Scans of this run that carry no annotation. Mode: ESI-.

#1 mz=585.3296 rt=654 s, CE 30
# large, > 25 %
159.084

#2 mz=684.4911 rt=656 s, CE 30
# large, > 25 %
279.233
# medium, 5–25 %
588.185 427.685 409.300 172.008 88.107 85.949

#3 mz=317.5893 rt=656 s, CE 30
# large, > 25 %
313.297 282.786 238.106 202.209 166.199 147.076 116.909 78.010

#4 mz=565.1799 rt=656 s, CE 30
# large, > 25 %
469.287 406.796 332.298 269.248 224.770 174.096 121.095 108.935 102.070

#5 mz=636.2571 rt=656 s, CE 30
# large, > 25 %
569.691 406.172 401.110 254.850 198.974 159.951 138.910 137.979 112.932 104.042

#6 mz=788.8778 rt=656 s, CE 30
# large, > 25 %
279.233 241.217
# medium, 5–25 %
728.524 701.504 420.260 419.257 285.271 284.267 283.265 281.249 280.236 265.217 239.201 152.995
# small, ≤ 5 %
438.271 421.264 78.959

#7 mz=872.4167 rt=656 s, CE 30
# large, > 25 %
281.248 279.232
# medium, 5–25 %
854.341 825.550 789.289 643.175 354.319 283.264 240.181 225.192 182.813 117.955 117.022

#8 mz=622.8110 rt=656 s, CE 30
# large, > 25 %
576.502 312.227 311.223 282.251 281.248
# medium, 5–25 %
563.207 555.354 539.111 519.967 409.018 331.261 294.214 293.211 174.154 77.976

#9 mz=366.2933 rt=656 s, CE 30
# large, > 25 %
306.469 291.618 194.763 173.486 157.450 146.223 146.017 131.382 120.448 100.031 99.817 99.026

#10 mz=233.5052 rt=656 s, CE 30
# large, > 25 %
221.089 117.119 109.120

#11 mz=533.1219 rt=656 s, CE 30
# large, > 25 %
148.859 148.851 148.843 148.835 148.826 148.818 148.810
# medium, 5–25 %
309.870 269.849 264.156 256.947 203.185 201.176 197.874 195.187 148.866

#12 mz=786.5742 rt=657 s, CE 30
# large, > 25 %
419.256 283.264 279.233 152.996
# medium, 5–25 %
699.496 578.515 560.504 437.267 417.241 415.225 281.249 278.212 89.024 78.959
# small, ≤ 5 %
740.569 119.035

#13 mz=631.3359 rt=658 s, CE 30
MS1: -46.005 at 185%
# large, > 25 %
159.084

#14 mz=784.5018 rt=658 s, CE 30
# large, > 25 %
280.236 279.233
# medium, 5–25 %
716.514 697.482 417.241 283.264 281.249 281.238 257.239 256.236 255.233 152.996

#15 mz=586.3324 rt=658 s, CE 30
# large, > 25 %
159.085
# medium, 5–25 %
160.088

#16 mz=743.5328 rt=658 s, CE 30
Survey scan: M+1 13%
# large, > 25 %
283.254 282.254 281.239 280.236 279.233
# medium, 5–25 %
743.533 284.258 140.012

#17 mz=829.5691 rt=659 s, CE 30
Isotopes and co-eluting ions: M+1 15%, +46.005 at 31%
# large, > 25 %
281.238 280.236 279.233
# medium, 5–25 %
769.549 282.240 278.221
# small, ≤ 5 %
505.314

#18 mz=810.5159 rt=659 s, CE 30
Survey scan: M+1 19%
# large, > 25 %
283.255 282.252 281.249 280.236 279.233
# medium, 5–25 %
742.530 479.299 281.237
# small, ≤ 5 %
140.012

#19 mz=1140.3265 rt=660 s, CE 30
# large, > 25 %
920.887 756.095 596.293 506.398 475.737 461.944 406.732 353.002 220.759 214.067 146.192 144.993 127.024 89.894

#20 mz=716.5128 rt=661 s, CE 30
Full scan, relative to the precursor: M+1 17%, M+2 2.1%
# large, > 25 %
281.239 280.236 279.233 256.236 255.233
# medium, 5–25 %
716.514 257.239
# small, ≤ 5 %
140.012

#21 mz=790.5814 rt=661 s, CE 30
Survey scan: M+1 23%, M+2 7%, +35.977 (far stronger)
# large, > 25 %
730.559 168.043
# medium, 5–25 %
78.959
# small, ≤ 5 %
729.552 279.232 277.216 169.046

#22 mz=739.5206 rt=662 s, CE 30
# large, > 25 %
280.236 279.233
# medium, 5–25 %
687.545 281.248 278.221 277.217
# small, ≤ 5 %
282.251

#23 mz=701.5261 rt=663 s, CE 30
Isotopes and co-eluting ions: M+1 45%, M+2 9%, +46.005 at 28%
# large, > 25 %
701.524 140.012
# medium, 5–25 %
538.723 406.489 280.236 279.233 78.959
# small, ≤ 5 %
543.392 431.896 344.258 151.859 77.949

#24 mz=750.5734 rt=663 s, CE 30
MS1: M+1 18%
# large, > 25 %
690.554 277.217
# medium, 5–25 %
689.548 688.547 279.233 255.233 227.201 168.043

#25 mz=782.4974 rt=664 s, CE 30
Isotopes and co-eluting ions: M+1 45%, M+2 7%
# large, > 25 %
279.233 255.233
# medium, 5–25 %
714.508
# small, ≤ 5 %
452.278

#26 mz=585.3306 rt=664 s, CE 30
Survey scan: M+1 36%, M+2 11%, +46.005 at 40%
# large, > 25 %
159.084

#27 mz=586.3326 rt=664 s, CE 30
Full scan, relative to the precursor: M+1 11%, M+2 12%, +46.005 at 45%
# large, > 25 %
159.084
# medium, 5–25 %
540.501 160.088

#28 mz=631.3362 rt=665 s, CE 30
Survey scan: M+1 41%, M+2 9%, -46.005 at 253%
# large, > 25 %
159.084

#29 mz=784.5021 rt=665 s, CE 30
# large, > 25 %
280.236 279.233
# medium, 5–25 %
716.513 697.483 417.240 283.265 281.248 281.239 256.236 255.233 152.995
# small, ≤ 5 %
90.061

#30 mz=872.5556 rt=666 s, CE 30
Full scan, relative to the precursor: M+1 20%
# large, > 25 %
112.985
# medium, 5–25 %
279.233 255.233 114.989 113.989
# small, ≤ 5 %
682.688 89.024

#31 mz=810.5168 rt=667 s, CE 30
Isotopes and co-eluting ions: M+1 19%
# large, > 25 %
282.252 281.249 280.236 279.233
# medium, 5–25 %
805.281 742.532 696.758 405.666 355.820 284.268 283.255 281.238 278.220 277.217 174.967 153.866
# small, ≤ 5 %
158.951 140.011 78.003

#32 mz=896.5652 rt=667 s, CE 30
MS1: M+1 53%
# large, > 25 %
112.985
# small, ≤ 5 %
279.233

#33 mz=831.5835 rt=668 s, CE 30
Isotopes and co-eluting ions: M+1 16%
# large, > 25 %
283.255 282.253 281.248 280.236 279.233
# medium, 5–25 %
771.563 284.257 281.238 168.043
# small, ≤ 5 %
507.323

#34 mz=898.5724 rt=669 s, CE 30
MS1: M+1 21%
# large, > 25 %
112.985
# medium, 5–25 %
279.234 113.989
# small, ≤ 5 %
280.236

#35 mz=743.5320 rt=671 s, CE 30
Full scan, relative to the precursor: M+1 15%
# large, > 25 %
282.254 281.239 280.237 279.235 278.221 277.217
# medium, 5–25 %
743.535 285.271 284.271 283.256 281.250 255.233 140.012
# small, ≤ 5 %
284.255 256.236

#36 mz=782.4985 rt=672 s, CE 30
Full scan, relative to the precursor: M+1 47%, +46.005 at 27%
# large, > 25 %
279.233 255.233
# medium, 5–25 %
714.505

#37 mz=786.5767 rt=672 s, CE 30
# large, > 25 %
419.256 283.264 279.233 152.996
# medium, 5–25 %
699.497 437.267 415.226 281.249 78.959
# small, ≤ 5 %
560.504 417.241

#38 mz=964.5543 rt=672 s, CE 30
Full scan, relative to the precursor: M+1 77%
# large, > 25 %
112.985
# medium, 5–25 %
281.248
# small, ≤ 5 %
661.513 505.946 141.151

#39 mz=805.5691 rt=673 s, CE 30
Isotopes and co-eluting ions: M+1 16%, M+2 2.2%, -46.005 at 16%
# large, > 25 %
281.239 280.236 279.233 256.236 255.233
# medium, 5–25 %
745.547 282.241 258.241 257.239

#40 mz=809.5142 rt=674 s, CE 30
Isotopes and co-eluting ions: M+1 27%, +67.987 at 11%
# large, > 25 %
282.252 281.248 280.236 279.233 278.221 277.217
# medium, 5–25 %
741.530 284.267 283.264 140.011
# small, ≤ 5 %
479.298

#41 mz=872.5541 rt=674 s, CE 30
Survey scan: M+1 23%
# large, > 25 %
112.985
# medium, 5–25 %
279.233 114.989 113.988 89.024
# small, ≤ 5 %
852.633 398.270 179.834

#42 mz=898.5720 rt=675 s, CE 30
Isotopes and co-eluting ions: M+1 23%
# large, > 25 %
112.985
# medium, 5–25 %
114.989 113.989

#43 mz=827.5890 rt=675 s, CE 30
# large, > 25 %
280.236 279.233
# medium, 5–25 %
767.542
# small, ≤ 5 %
281.249

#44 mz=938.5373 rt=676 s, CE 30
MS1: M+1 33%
# large, > 25 %
112.985
# medium, 5–25 %
544.904 407.313 114.092 80.879
# small, ≤ 5 %
407.277 98.901

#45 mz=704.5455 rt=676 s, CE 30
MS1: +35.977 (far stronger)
# large, > 25 %
704.542 140.012
# medium, 5–25 %
282.250 141.014 78.959
# small, ≤ 5 %
256.029 239.208

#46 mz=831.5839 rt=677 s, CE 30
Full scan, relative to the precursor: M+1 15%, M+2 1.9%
# large, > 25 %
283.255 282.253 281.248 281.238 280.236 279.233
# medium, 5–25 %
771.564 284.257 168.043
# small, ≤ 5 %
508.331

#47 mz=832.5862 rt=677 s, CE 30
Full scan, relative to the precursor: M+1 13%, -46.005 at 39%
# large, > 25 %
772.567 284.258 283.255 282.253 281.249 281.238 280.236 279.233
# medium, 5–25 %
810.493 551.002 450.713 322.883 285.260 239.789 217.027 202.247 168.043
# small, ≤ 5 %
504.398 212.214 195.078 78.948

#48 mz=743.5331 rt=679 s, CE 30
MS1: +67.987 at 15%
# large, > 25 %
282.254 281.239 280.237 279.235 278.221 277.217
# medium, 5–25 %
743.532 689.879 675.541 405.783 285.270 284.268 283.255 281.250 257.863 256.236 255.233 184.953 140.011
# small, ≤ 5 %
624.345 532.852 491.410

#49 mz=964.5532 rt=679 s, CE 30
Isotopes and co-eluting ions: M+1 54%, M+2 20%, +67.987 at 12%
# large, > 25 %
112.985

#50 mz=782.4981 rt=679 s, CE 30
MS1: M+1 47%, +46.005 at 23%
# large, > 25 %
279.233 255.233
# medium, 5–25 %
714.507 452.279

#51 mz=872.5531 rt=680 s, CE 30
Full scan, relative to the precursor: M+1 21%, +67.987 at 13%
# large, > 25 %
112.985
# medium, 5–25 %
776.895 637.148 617.458 559.564 532.291 406.308 381.186 279.233 247.910 114.989 113.989 77.010
# small, ≤ 5 %
139.172

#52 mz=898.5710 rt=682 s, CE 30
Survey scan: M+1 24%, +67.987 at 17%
# large, > 25 %
112.985
# medium, 5–25 %
113.988

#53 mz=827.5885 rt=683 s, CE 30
# large, > 25 %
280.236 279.233
# medium, 5–25 %
767.541

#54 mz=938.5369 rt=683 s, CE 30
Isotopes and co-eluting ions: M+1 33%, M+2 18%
# large, > 25 %
112.985
# medium, 5–25 %
148.847 148.838 148.826 148.817
# small, ≤ 5 %
279.234 148.875 148.866 148.857 148.807

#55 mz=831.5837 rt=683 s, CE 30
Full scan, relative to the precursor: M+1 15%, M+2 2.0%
# large, > 25 %
283.255 282.253 281.248 280.236 279.233
# medium, 5–25 %
771.564 284.257 281.238
# small, ≤ 5 %
168.043

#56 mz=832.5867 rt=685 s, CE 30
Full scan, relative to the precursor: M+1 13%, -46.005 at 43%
# large, > 25 %
284.258 283.255 282.253 281.249 281.237 280.236 279.233
# medium, 5–25 %
772.567 548.400 416.443 406.740 384.817 359.242 117.932 90.882 82.907

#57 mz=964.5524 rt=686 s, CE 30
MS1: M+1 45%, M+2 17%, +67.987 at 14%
# large, > 25 %
112.985
# medium, 5–25 %
180.973
# small, ≤ 5 %
406.958

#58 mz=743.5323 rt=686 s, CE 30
# large, > 25 %
282.252 281.249

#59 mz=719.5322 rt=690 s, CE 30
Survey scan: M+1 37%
# large, > 25 %
284.257 283.255 282.252 281.248 256.236 255.233
# medium, 5–25 %
258.241 257.239 140.011
# small, ≤ 5 %
719.532

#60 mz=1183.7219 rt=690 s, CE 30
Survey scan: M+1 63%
# large, > 25 %
279.233 152.996
# medium, 5–25 %
433.236 431.221 415.224 277.217 78.959
# small, ≤ 5 %
413.211 171.006

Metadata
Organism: Helicoverpa armigera
Instrument: Thermo Fusion Tribrid Orbitrap
Sample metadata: treatment: artificial diet (control); material: whole larvae; medium: artificial diet; time: early response (0.5-6 h); method: negative mode; chromatography: Reversed phase; ACQUITY UPLC HSS T3 (100 x 2.1mm,1.8um)
Project: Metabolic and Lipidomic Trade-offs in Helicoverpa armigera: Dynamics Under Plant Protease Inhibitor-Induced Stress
